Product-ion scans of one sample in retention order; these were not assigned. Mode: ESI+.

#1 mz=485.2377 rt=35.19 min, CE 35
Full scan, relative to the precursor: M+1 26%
157.159, 53; 199.202, 11; 301.208, 56; 309.226, 5; 317.113, 13; 319.319, 16; 323.188, 6; 351.145, 61; 352.186, 6; 369.213, 9; 399.182, 100; 400.270, 10; 427.235, 14; 467.304, 56

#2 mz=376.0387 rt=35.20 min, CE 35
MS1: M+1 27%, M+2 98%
307.997, 100

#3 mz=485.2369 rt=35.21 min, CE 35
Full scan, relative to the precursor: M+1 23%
157.160, 50; 199.066, 9; 301.145, 72; 305.367, 7; 317.213, 7; 319.099, 12; 323.256, 17; 351.280, 47; 369.168, 17; 399.190, 100; 427.344, 12; 439.137, 11; 467.212, 70; 468.216, 11

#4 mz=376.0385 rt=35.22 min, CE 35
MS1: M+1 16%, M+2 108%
307.991, 100

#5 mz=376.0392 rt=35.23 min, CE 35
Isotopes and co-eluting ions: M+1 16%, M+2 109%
213.191, 1; 307.937, 100

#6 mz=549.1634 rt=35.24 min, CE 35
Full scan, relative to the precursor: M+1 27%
235.194, 4; 259.176, 10; 277.163, 100; 301.162, 12; 325.219, 8; 343.140, 6; 361.153, 6; 379.140, 90; 397.250, 9; 495.142, 1; 513.116, 7; 531.157, 40

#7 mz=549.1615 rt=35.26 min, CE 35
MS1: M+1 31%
235.107, 3; 259.198, 10; 277.139, 100; 301.136, 12; 325.201, 7; 343.135, 7; 361.242, 7; 379.162, 89; 397.239, 11; 513.198, 6; 531.147, 43

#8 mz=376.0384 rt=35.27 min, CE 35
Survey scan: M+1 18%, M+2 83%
307.959, 100

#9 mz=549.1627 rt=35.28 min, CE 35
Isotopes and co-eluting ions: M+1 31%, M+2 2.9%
235.167, 3; 259.202, 11; 277.163, 100; 301.138, 12; 325.202, 7; 331.261, 1; 343.223, 6; 361.158, 7; 379.217, 91; 397.123, 9; 495.072, 1; 513.210, 6; 531.210, 41

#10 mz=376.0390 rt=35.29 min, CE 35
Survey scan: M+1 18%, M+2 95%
307.962, 100

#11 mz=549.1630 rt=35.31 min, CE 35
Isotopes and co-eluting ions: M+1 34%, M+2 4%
235.169, 4; 259.221, 10; 277.144, 100; 301.190, 11; 325.175, 7; 331.230, 1; 343.159, 6; 361.128, 6; 379.194, 90; 397.217, 10; 495.099, 1; 513.149, 5; 531.185, 42

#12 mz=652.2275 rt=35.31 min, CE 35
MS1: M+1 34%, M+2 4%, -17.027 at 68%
325.095, 9; 482.836, 22; 489.230, 15; 490.222, 33; 500.117, 12; 517.325, 11; 518.235, 11; 547.126, 15; 571.302, 9; 576.129, 10; 606.223, 18; 620.363, 100; 625.337, 13; 634.439, 55

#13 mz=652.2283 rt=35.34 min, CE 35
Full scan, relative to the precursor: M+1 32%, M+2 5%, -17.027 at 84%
325.044, 15; 465.115, 14; 476.132, 16; 484.569, 10; 489.293, 14; 490.382, 21; 491.302, 17; 520.217, 10; 529.267, 14; 590.665, 15; 607.843, 11; 620.386, 100; 634.264, 98; 635.276, 14

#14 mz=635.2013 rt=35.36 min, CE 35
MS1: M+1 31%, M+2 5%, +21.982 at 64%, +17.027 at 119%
221.183, 31; 277.138, 27; 415.434, 25; 425.284, 51; 452.333, 39; 455.256, 21; 465.246, 35; 474.226, 29; 573.322, 26; 591.411, 47; 603.280, 23; 604.364, 48; 605.367, 100; 617.213, 61

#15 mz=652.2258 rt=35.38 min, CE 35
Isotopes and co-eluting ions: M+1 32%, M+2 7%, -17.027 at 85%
321.067, 16; 325.145, 26; 351.192, 24; 464.890, 20; 481.822, 22; 483.057, 20; 484.087, 19; 489.397, 23; 490.233, 15; 577.277, 19; 591.196, 23; 620.326, 73; 634.320, 100; 635.379, 24

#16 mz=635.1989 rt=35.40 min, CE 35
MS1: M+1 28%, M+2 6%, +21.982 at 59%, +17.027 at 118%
221.134, 48; 277.110, 65; 395.233, 29; 397.225, 51; 425.241, 33; 452.255, 32; 455.301, 40; 473.388, 38; 474.230, 57; 483.010, 35; 591.352, 100; 604.266, 52; 605.302, 56; 617.313, 83

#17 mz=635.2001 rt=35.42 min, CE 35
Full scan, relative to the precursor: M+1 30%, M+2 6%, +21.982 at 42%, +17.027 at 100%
221.223, 55; 276.974, 86; 397.211, 50; 415.222, 44; 465.163, 36; 473.417, 41; 474.376, 43; 483.091, 30; 531.183, 62; 591.381, 65; 603.036, 30; 604.280, 38; 605.265, 35; 617.177, 100

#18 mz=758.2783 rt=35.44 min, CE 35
431.329, 15; 440.210, 19; 465.033, 17; 481.227, 15; 482.135, 27; 533.450, 24; 578.511, 35; 596.296, 84; 606.179, 20; 676.456, 26; 714.264, 20; 733.316, 19; 739.439, 19; 740.251, 100

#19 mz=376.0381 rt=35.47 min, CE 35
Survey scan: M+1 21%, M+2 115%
307.925, 100

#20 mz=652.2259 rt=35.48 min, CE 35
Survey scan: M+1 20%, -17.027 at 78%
277.181, 29; 292.183, 22; 325.197, 27; 351.071, 26; 472.259, 21; 483.151, 96; 484.256, 49; 488.321, 15; 489.420, 20; 620.342, 56; 625.388, 17; 633.571, 40; 634.312, 100; 635.363, 40

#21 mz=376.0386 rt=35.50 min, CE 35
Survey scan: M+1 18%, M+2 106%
307.987, 100

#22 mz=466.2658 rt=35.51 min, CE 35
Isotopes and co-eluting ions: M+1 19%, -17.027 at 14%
277.060, 15; 278.038, 45; 284.174, 18; 285.238, 18; 294.951, 49; 303.065, 29; 304.077, 100; 305.209, 32; 317.179, 62; 340.190, 17; 379.994, 16; 407.123, 45; 448.278, 71; 449.275, 24

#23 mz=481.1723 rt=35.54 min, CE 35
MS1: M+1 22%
273.187, 4; 291.177, 9; 301.113, 14; 311.164, 3; 317.100, 12; 319.176, 27; 335.216, 3; 351.210, 10; 369.207, 15; 409.059, 3; 427.220, 21; 437.351, 4; 445.099, 23; 463.237, 100

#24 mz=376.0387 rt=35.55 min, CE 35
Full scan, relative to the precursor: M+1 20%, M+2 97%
307.946, 100

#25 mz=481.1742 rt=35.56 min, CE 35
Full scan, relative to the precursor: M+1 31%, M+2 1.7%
273.134, 5; 291.187, 9; 301.204, 17; 311.200, 3; 317.154, 9; 319.129, 25; 335.264, 3; 351.254, 7; 369.216, 11; 409.189, 2; 427.171, 23; 437.118, 2; 445.183, 24; 463.118, 100

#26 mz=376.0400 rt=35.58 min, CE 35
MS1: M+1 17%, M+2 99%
307.952, 100

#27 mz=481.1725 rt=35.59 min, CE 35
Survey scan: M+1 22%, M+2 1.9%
273.177, 5; 291.207, 10; 301.137, 17; 311.105, 2; 317.128, 11; 319.095, 25; 335.034, 3; 351.218, 6; 369.242, 9; 409.146, 2; 427.176, 19; 439.991, 2; 445.141, 23; 463.143, 100

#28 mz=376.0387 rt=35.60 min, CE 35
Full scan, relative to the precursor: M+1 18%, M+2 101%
307.971, 100

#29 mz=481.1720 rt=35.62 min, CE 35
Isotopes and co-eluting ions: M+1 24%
273.156, 5; 291.183, 12; 301.101, 15; 311.205, 3; 317.173, 9; 319.165, 24; 351.148, 5; 369.164, 6; 381.145, 2; 409.048, 2; 427.106, 23; 437.318, 2; 445.072, 30; 463.165, 100

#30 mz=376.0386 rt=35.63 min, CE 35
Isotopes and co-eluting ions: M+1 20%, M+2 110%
307.976, 100

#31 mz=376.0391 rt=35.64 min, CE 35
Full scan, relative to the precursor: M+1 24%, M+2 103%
307.994, 100

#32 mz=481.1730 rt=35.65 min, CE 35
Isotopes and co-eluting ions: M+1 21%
301.059, 18; 317.182, 49; 319.086, 22; 329.061, 7; 335.153, 15; 349.282, 15; 351.196, 16; 369.328, 31; 427.210, 8; 435.309, 15; 437.372, 14; 443.296, 12; 445.113, 20; 463.171, 100

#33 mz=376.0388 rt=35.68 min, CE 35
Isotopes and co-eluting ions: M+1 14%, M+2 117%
307.995, 100

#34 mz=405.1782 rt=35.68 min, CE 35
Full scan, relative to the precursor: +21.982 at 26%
273.086, 3; 344.281, 2; 361.235, 100

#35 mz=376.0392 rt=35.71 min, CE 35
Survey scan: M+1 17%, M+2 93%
307.962, 100

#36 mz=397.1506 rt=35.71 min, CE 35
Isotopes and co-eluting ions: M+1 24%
235.206, 2; 247.204, 1; 277.185, 38; 291.260, 2; 301.163, 32; 331.106, 61; 343.213, 23; 361.160, 21; 379.099, 100

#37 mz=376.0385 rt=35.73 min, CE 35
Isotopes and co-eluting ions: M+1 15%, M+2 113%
307.962, 100

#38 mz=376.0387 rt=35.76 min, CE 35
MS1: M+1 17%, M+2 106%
307.983, 100

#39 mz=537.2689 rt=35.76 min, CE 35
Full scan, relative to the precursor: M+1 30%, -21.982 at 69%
369.198, 100; 370.212, 3

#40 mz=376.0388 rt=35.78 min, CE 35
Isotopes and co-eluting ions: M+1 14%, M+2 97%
307.957, 100

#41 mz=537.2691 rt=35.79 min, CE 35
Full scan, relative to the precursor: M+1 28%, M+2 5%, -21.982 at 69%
369.182, 100; 370.259, 3

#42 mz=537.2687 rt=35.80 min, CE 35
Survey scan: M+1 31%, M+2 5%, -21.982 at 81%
369.183, 100; 370.279, 3

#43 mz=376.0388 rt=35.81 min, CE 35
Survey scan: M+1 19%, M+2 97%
307.967, 100

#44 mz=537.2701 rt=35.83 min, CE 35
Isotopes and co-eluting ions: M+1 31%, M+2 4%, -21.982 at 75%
369.203, 100; 370.258, 3

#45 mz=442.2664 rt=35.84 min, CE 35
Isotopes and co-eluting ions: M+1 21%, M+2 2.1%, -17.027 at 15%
145.037, 14; 162.979, 25; 217.025, 6; 226.965, 3; 241.164, 7; 258.966, 28; 262.918, 4; 277.020, 10; 292.811, 100; 294.876, 55; 398.221, 3; 424.153, 7; 424.827, 13; 433.038, 3

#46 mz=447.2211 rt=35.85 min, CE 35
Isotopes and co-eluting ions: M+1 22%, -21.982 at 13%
215.177, 1; 245.184, 3; 275.187, 13; 315.191, 100; 317.065, 6; 335.188, 4; 411.228, 1; 429.375, 1

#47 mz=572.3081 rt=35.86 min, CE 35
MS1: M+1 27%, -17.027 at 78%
227.178, 37; 311.035, 49; 328.966, 18; 391.282, 13; 392.297, 21; 393.306, 11; 410.326, 14; 411.308, 14; 519.111, 15; 528.419, 11; 536.285, 13; 536.897, 100; 554.310, 41; 555.058, 31

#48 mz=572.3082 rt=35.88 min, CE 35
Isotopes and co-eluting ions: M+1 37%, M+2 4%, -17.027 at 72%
208.988, 7; 227.089, 51; 275.143, 7; 311.192, 52; 328.890, 27; 391.361, 7; 392.375, 8; 410.366, 7; 411.403, 4; 518.984, 14; 536.199, 18; 536.886, 100; 554.083, 10; 554.802, 66

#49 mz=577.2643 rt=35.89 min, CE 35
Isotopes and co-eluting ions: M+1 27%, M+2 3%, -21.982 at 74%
249.140, 10; 291.196, 3; 321.254, 2; 351.247, 5; 369.266, 1; 393.195, 10; 411.230, 7; 491.220, 2; 517.425, 1; 559.283, 100; 560.278, 16

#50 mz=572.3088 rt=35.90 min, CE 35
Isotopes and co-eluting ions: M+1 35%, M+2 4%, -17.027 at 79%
227.171, 51; 275.183, 8; 293.241, 6; 311.223, 54; 329.053, 25; 391.247, 13; 392.225, 14; 409.342, 5; 410.391, 9; 411.277, 6; 519.219, 20; 536.290, 28; 536.989, 100; 554.802, 88

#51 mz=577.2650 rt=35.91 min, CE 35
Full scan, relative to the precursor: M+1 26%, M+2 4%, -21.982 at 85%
249.155, 11; 291.288, 3; 321.263, 2; 351.165, 5; 393.211, 12; 411.225, 6; 491.243, 2; 517.296, 2; 559.315, 100; 560.299, 19

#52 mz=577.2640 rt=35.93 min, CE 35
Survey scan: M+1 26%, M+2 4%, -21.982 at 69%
249.150, 11; 291.252, 2; 321.231, 2; 351.221, 4; 369.238, 1; 393.196, 10; 411.220, 6; 491.197, 2; 517.246, 1; 559.329, 100; 560.338, 12

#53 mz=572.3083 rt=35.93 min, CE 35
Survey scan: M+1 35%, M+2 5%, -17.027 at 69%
191.135, 5; 209.186, 5; 227.082, 34; 275.108, 6; 311.186, 47; 328.975, 27; 391.268, 5; 392.371, 10; 410.160, 6; 519.204, 14; 536.250, 17; 536.881, 100; 554.426, 31; 555.056, 30

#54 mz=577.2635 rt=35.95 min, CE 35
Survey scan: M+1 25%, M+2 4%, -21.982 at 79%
249.205, 10; 291.237, 2; 321.285, 1; 351.170, 4; 369.234, 2; 393.178, 11; 394.219, 1; 409.151, 4; 411.252, 6; 491.325, 2; 517.164, 2; 559.288, 100; 560.290, 15

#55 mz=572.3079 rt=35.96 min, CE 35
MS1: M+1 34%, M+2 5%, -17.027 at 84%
227.196, 30; 275.262, 5; 311.096, 42; 329.024, 24; 391.278, 19; 392.323, 24; 409.311, 10; 410.388, 17; 411.420, 6; 519.087, 10; 536.776, 100; 542.572, 4; 554.314, 75; 555.185, 38

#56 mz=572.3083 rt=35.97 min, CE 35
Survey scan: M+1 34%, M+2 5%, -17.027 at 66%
227.167, 40; 311.170, 44; 329.201, 20; 391.340, 16; 392.281, 27; 409.311, 10; 410.356, 15; 411.426, 6; 518.996, 14; 528.477, 6; 536.033, 10; 536.957, 100; 554.267, 67; 555.128, 50

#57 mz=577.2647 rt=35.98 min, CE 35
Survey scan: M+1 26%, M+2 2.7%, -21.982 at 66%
249.124, 11; 291.196, 3; 321.212, 2; 351.236, 4; 367.275, 1; 369.158, 3; 393.265, 13; 409.126, 30; 410.247, 2; 411.293, 5; 491.257, 2; 517.341, 2; 559.276, 100; 560.403, 13

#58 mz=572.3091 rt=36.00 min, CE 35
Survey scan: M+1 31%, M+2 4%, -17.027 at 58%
335.270, 8; 360.267, 8; 391.223, 24; 392.318, 75; 409.255, 30; 410.253, 55; 411.305, 13; 498.323, 16; 510.420, 10; 528.393, 21; 536.924, 10; 542.699, 12; 554.251, 100; 555.417, 13

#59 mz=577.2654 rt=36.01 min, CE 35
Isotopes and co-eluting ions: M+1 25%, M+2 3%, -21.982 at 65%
249.134, 9; 291.262, 3; 321.128, 2; 351.185, 5; 367.226, 1; 369.136, 5; 393.201, 10; 409.133, 94; 410.115, 6; 411.320, 7; 491.214, 2; 517.255, 2; 559.284, 100; 560.307, 15

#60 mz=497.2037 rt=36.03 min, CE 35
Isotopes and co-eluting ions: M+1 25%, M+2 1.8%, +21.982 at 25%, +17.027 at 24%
277.239, 15; 311.215, 38; 317.268, 62; 319.290, 30; 329.082, 36; 331.211, 24; 335.228, 65; 345.184, 14; 369.137, 48; 419.047, 73; 451.219, 14; 453.177, 43; 461.234, 17; 479.285, 100

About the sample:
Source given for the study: Eucalyptus camaldulensis
MS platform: LTQ-FT (Thermo Fisher Scientific)
Run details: organism: Eucalyptus camaldulensis; isolate: KDRI2022_SE32_EC0001; tissue: leaf
Project: Eucalyptus camaldulensis leaf metabolite analysis
